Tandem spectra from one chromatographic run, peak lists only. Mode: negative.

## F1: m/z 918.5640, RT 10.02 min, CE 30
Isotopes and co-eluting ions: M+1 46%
100.9330[347]
130.9443[999]
552.0824[205]

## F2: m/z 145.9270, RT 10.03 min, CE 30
100.9246[999]

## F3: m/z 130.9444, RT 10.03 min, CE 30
100.9325[999]

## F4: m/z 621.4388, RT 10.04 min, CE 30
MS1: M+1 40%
163.5109[999]

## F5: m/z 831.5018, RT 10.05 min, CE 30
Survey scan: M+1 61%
831.5057[999]

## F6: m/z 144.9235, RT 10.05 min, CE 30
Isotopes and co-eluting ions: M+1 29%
100.9324[999]

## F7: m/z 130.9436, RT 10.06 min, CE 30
100.9338[999]

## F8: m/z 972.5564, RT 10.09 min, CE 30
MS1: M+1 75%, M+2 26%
972.5616[999]

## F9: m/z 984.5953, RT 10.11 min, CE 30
398.1352[999]
399.1414[939]

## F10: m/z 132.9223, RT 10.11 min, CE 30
100.9319[999]

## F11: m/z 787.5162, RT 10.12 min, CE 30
379.1383[999]

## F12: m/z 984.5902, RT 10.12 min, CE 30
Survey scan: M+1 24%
277.2167[999]
278.2212[719]
279.2244[624]
397.1328[833]
399.1417[818]
660.3499[430]

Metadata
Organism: Ipomoea batatas
Acquired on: Shimadzu LCMS-9030
Preparation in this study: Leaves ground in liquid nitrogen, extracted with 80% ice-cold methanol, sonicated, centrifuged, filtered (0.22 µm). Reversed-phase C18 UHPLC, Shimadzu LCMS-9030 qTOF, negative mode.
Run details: material: leaves; strain: Atacama; method: reversed-phase C18, negative mode, Shimadzu LCMS-9030 qTOF; extract: 80% methanol; sample source: leaves Biological Replication
Dataset: Metabolomic profiles of sweet potato (Ipomoea batatas) cultivars: Insights into biochemical differences
